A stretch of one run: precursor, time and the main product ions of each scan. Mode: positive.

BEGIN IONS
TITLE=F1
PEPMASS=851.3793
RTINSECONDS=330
165.0561 13
285.9803 14
303.0990 15
303.1371 17
323.8453 14
333.3339 11
337.6869 12
342.8338 10
346.2109 12
351.2137 11
367.1577 15
409.1275 13
419.1848 11
423.1224 11
428.3339 10
436.1838 14
437.1927 100
438.1991 27
450.9092 12
472.9511 14
491.8794 10
497.9589 12
537.3898 14
548.7501 11
569.1483 11
616.4310 12
631.8353 10
807.9995 27
END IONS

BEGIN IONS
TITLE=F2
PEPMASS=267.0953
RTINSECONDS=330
86.9248 10
88.8767 10
118.8715 11
133.0662 13
136.0705 13
137.0246 13
141.0690 18
153.0726 9
155.0872 20
161.9993 12
164.0604 11
165.0703 28
166.0703 16
173.2146 13
181.0599 18
183.0820 21
184.0861 9
185.1191 9
194.0804 10
195.1355 10
196.1210 11
209.0633 16
212.0815 9
219.0863 11
221.0586 13
237.1130 11
239.0689 100
240.0741 11
END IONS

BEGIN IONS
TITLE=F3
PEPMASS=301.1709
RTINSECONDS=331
91.0952 23
92.0609 24
122.0983 24
131.0343 39
131.0837 24
134.0237 27
135.0673 23
142.8753 27
148.0280 22
149.0695 23
155.0878 28
161.0348 61
162.0526 29
163.0254 51
164.0283 34
166.0376 100
167.0361 22
167.0696 27
179.0497 34
179.0815 32
185.0623 24
185.1218 27
208.0659 23
212.2435 24
218.0152 27
219.0745 27
270.1111 22
285.1193 22
END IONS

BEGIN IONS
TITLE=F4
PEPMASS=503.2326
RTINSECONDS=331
62.9712 49
108.0845 49
119.0843 49
135.0913 49
148.0845 48
150.0505 52
158.9937 54
172.0978 56
179.0679 67
183.0748 80
193.1028 89
199.1149 61
206.0782 52
211.1102 54
219.1128 53
233.0968 51
241.1266 51
253.1186 48
256.1167 63
263.1472 78
275.1444 100
280.1370 55
281.1273 51
288.1048 66
302.1918 48
314.2996 65
323.1508 48
394.2290 51
END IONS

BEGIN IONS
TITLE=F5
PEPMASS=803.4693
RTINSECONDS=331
123.1452 8
173.9882 8
225.0359 8
267.9988 8
286.0645 9
289.0789 14
293.2049 9
313.3511 10
323.1459 13
368.1576 9
391.2667 9
402.2403 8
457.1984 10
477.0374 13
509.5019 14
520.2914 10
524.8869 8
537.3894 100
538.4025 36
539.3523 10
539.3865 31
540.4089 9
546.1097 8
559.8372 8
579.8823 8
672.1685 8
715.9473 9
794.6906 9
END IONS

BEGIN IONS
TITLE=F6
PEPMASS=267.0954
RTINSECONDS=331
103.0540 18
108.8826 60
110.9778 32
120.9267 27
127.0150 25
133.0646 31
137.0210 55
147.1221 31
155.0789 52
162.9355 27
165.0707 70
166.0668 65
169.0668 29
171.0029 21
172.1031 41
177.0814 24
180.0763 18
182.8352 17
183.0815 26
184.0776 24
185.1137 26
198.8565 29
238.1501 32
239.0686 100
240.0737 34
244.0089 22
255.1302 28
END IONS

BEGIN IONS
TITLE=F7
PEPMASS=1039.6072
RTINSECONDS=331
251.1780 28
296.9692 26
323.1651 29
345.0900 26
361.1755 25
391.9954 29
401.1114 29
416.9019 36
461.8922 31
502.9190 25
529.2416 26
537.3898 90
538.4067 100
539.3796 28
539.4157 42
559.0274 33
581.8251 29
591.8636 24
595.3455 24
596.2734 25
603.1949 29
666.3084 24
673.2268 26
679.1218 31
722.3797 31
764.3834 26
885.1934 25
942.4175 39
END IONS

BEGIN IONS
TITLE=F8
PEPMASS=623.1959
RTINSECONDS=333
71.9832 11
148.0094 11
165.9574 11
179.9987 14
223.0009 14
243.7885 12
250.0435 17
261.0775 13
268.0638 13
283.1121 42
284.1176 39
295.0743 42
301.1165 66
302.1181 28
313.0806 22
323.0989 100
324.0980 15
325.0963 12
329.0964 29
331.0957 57
332.0969 15
338.0990 49
339.0966 31
341.1132 16
349.1154 15
357.0757 11
375.0863 19
621.4113 18
END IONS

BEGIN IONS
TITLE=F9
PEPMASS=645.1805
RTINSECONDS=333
155.1050 16
159.0789 13
197.0308 34
197.0697 14
204.1169 14
256.0942 30
276.0609 16
284.1252 18
305.0598 15
314.0877 17
316.2289 16
317.0754 19
317.1392 14
323.1327 13
323.1577 16
343.0810 22
343.9479 17
345.0823 100
346.0837 20
346.0892 34
347.0704 12
357.0753 15
375.0868 22
420.1509 21
449.2072 12
472.0942 20
537.3953 15
642.3245 13
END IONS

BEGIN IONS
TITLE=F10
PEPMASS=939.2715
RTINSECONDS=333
213.0477 27
223.0009 26
223.0196 47
241.0184 25
258.0472 31
287.0380 27
295.0709 83
296.0828 25
301.1093 35
313.0862 100
314.0851 47
331.0953 79
339.0590 87
348.0797 28
350.1082 27
357.0727 92
375.0801 38
376.0963 36
377.0901 32
423.2000 25
537.4160 32
595.1786 27
603.0624 27
629.5656 28
638.2451 25
639.1719 58
640.1620 31
641.1721 27
END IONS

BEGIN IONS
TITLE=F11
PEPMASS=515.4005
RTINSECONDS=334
64.9145 27
105.0006 51
109.1028 36
115.0198 44
115.1554 13
130.9789 25
133.0362 55
143.0145 100
145.0100 36
163.1489 40
201.0687 29
229.1992 20
241.1105 44
248.0709 41
301.1200 28
302.8979 31
305.1780 31
313.0756 35
323.1041 40
333.1667 28
367.0660 30
400.9916 26
417.1781 34
443.2412 28
490.1635 26
495.0272 37
497.2438 31
513.2780 27
END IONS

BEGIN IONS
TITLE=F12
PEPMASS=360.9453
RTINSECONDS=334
91.0515 30
102.0877 51
103.9469 33
165.0248 32
176.9595 33
179.0947 35
195.0020 30
200.1891 33
200.9737 35
211.0507 35
229.1479 33
231.9798 32
248.9997 38
273.9927 100
274.9901 49
275.9885 42
276.9953 39
282.9757 34
308.9619 30
313.0878 57
316.2078 40
317.1464 37
335.1532 40
340.3197 45
343.9389 66
345.9258 59
354.1702 31
358.9557 37
END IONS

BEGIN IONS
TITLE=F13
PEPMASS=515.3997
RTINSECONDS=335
62.0585 26
81.0772 21
89.0063 19
97.1109 31
101.0593 24
115.0270 21
133.0324 30
143.0158 100
144.0267 24
161.0053 21
161.0283 31
178.9057 27
194.9271 20
202.1144 22
236.9874 20
269.0948 21
275.1161 22
275.2119 25
276.1339 21
291.1534 25
302.8738 21
320.1239 21
351.0273 20
356.9928 23
385.1920 20
391.8181 25
402.1884 20
513.2828 21
END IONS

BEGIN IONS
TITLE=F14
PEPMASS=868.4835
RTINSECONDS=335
189.0092 6
224.9344 7
249.0533 7
299.1999 7
335.0623 5
387.1281 5
396.2827 6
437.2029 5
443.4217 5
451.5138 8
452.8936 5
453.9744 7
464.8829 6
479.8935 7
488.2048 5
498.4654 6
535.5840 7
537.3914 100
538.3933 34
538.9287 6
539.3459 7
539.3912 25
540.3881 9
542.4322 8
555.1331 6
568.4078 7
766.3768 6
770.6530 6
END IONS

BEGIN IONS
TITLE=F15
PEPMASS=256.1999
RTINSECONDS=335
100.0415 24
132.0677 49
143.1252 26
147.0087 57
149.1012 33
153.1309 21
155.1473 52
156.0766 83
157.0945 64
159.9790 9
160.1906 49
165.0690 39
166.0729 64
167.0826 34
170.0918 69
171.1050 100
172.1034 59
173.1465 24
184.1081 99
185.1099 69
188.1073 31
195.0716 40
198.0406 21
198.1331 47
199.1373 53
208.1089 33
226.8310 49
246.9876 41
END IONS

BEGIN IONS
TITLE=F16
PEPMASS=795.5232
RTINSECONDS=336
220.9462 75
251.1749 66
278.2039 64
279.1219 91
279.1917 77
281.1577 64
281.1974 70
321.0183 70
347.8127 79
362.8532 64
429.9048 71
467.3796 55
473.3062 68
527.1740 64
532.0798 57
532.3599 80
535.2616 64
538.3836 75
539.3816 71
540.1585 75
543.9630 55
556.3013 77
556.8742 61
567.7010 80
567.7532 68
604.2268 100
640.7622 57
715.3989 54
END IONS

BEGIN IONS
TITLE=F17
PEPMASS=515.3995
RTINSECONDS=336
89.0026 23
102.1186 18
105.0021 26
115.0188 31
133.0233 22
133.0667 23
136.0894 26
143.0148 100
158.8984 18
161.0226 17
202.1057 21
202.1371 19
204.0347 22
204.1513 23
213.1697 24
215.8957 19
236.8711 29
240.1602 24
266.9280 24
284.7869 25
312.8265 22
314.0493 17
317.2034 17
389.3912 18
397.3415 18
415.8259 19
427.9635 21
430.2517 20
END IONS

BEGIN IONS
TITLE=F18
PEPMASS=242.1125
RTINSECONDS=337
94.0366 17
98.9911 20
135.0720 16
144.0721 19
144.0984 26
144.8281 22
146.0859 19
167.0671 22
169.0824 18
171.1019 19
174.1327 19
178.0726 15
180.0784 32
181.0874 17
182.0852 14
182.8730 14
191.0754 18
192.0920 21
194.0473 16
198.0043 18
208.0753 31
209.0836 100
209.9536 15
210.0817 18
211.1001 15
222.0928 21
224.1038 47
238.9741 15
END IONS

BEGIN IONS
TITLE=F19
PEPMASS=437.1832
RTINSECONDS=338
101.0234 58
103.9004 57
105.0658 57
119.0832 58
129.0499 65
133.0624 100
134.0699 57
135.0802 62
152.0663 64
183.0668 53
187.0279 48
202.1145 64
234.9970 57
251.1529 61
251.9579 47
277.0609 62
281.1241 57
295.1851 52
303.9661 73
312.9181 51
313.1998 53
318.6798 55
395.1981 61
395.2970 49
415.1403 52
423.2087 56
424.2207 48
433.2378 56
END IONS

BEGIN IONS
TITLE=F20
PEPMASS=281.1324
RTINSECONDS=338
95.9942 35
105.0712 100
110.1240 49
123.0791 34
133.0640 50
133.1313 10
134.0652 64
149.0259 39
161.1266 11
180.0845 49
180.9214 10
182.0798 38
197.1203 29
208.0057 39
224.1263 43
235.0947 40
241.8426 5
243.0094 45
259.0589 17
265.0935 46
END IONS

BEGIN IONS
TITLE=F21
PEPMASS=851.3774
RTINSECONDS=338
130.0013 23
133.0647 23
151.9853 16
224.0608 20
237.1071 15
240.9103 17
276.0943 21
288.0037 16
316.0241 22
321.1968 15
325.0609 17
367.1351 16
394.8341 17
403.1312 17
426.1989 19
437.1940 100
438.1984 34
478.2122 17
509.9021 16
522.5642 26
538.3932 17
538.4348 22
539.4097 16
540.9362 26
598.7454 17
636.8789 20
807.9803 19
819.0809 16
END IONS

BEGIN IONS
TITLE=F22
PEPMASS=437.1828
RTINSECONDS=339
98.9832 45
105.0722 71
107.0858 100
128.1065 51
133.0659 44
137.1362 49
140.0064 44
140.1477 44
149.0113 47
157.0796 48
162.0070 58
189.0186 49
204.1001 50
219.0157 45
236.9568 47
250.1539 46
287.9529 52
291.8093 51
295.2192 46
306.9228 43
314.2044 45
326.2677 45
328.1795 43
340.3205 52
345.2563 52
350.1888 43
352.2329 43
360.8466 45
END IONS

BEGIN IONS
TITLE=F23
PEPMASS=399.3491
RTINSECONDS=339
70.9803 13
107.0482 21
107.0853 19
116.1508 19
145.0988 18
146.9991 13
158.9687 17
172.9449 12
186.9870 18
194.0334 15
204.8856 19
224.1352 19
235.1587 21
258.0571 23
275.9190 19
277.1469 17
279.1885 14
282.2699 21
289.1498 18
296.1913 12
296.2971 100
297.2943 77
310.3040 20
311.2935 17
339.1700 24
347.2043 15
357.0456 13
393.2299 20
END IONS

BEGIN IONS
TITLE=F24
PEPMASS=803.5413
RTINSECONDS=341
289.1511 6
290.1609 4
291.1467 4
334.1649 5
456.5353 5
496.1667 5
536.7916 5
537.2159 4
537.3942 100
538.2360 5
538.3951 36
539.3944 17
540.4028 6
735.0648 5
END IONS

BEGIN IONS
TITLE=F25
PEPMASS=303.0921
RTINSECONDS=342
98.0132 28
98.9594 28
106.0640 31
156.0112 28
162.1210 27
163.0236 59
171.1125 28
176.8934 30
181.0391 28
188.1400 24
195.0271 15
199.1373 35
203.0322 28
204.0317 33
207.2456 40
212.2380 100
239.0047 9
239.0786 43
242.1103 20
254.1234 30
255.8746 22
262.2109 31
303.0921 28
END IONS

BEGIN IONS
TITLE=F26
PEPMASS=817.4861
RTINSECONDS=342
303.0991 5
304.0960 5
537.3922 100
538.3943 34
539.3928 16
END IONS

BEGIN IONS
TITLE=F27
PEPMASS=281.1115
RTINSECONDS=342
137.0236 6
153.0694 5
155.0846 5
165.0701 19
183.0799 17
239.0703 100
240.0733 11
END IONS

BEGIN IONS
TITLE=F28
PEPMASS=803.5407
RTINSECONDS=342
107.9645 25
214.9199 28
282.1160 33
303.1129 26
318.2711 34
320.0277 27
339.0379 19
347.0818 29
355.9894 27
365.1962 20
368.8644 20
388.3469 25
411.2196 31
438.8400 30
463.2364 21
509.8029 24
521.2134 27
523.4561 20
526.2740 20
537.0035 25
537.3892 100
538.4084 29
539.4185 28
540.3943 23
565.0105 22
665.7028 35
677.8620 20
729.8341 20
END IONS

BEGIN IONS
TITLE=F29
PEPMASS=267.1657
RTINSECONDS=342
98.8862 26
98.9845 100
105.0661 18
120.9529 10
138.9556 15
139.1152 20
142.9799 6
148.0143 16
149.1230 6
154.8846 17
166.0703 12
179.1028 17
183.0721 18
189.1597 17
192.0284 20
208.1118 16
224.9464 8
239.0724 10
259.0972 21
END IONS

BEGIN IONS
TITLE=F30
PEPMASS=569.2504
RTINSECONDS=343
86.0438 8
123.0922 11
159.0188 9
186.0682 9
197.1593 13
199.0306 8
233.0932 12
234.1068 9
239.0710 10
258.0410 10
267.0417 10
268.0803 10
275.8858 8
281.0839 10
287.1799 13
289.1535 47
289.2106 9
290.0811 8
290.1547 9
290.2846 11
303.0984 100
304.0957 18
322.0997 10
328.0460 8
344.9751 8
441.1696 9
467.0310 11
483.1866 8
END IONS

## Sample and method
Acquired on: maXis
Preparation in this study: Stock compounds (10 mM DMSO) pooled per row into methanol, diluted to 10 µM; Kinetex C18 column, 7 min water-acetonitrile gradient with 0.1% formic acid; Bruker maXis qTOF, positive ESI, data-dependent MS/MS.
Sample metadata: extract: methanol; dose: 10 µM; run type: standard
Title: NIH Pharmacologically Active Library
Accession: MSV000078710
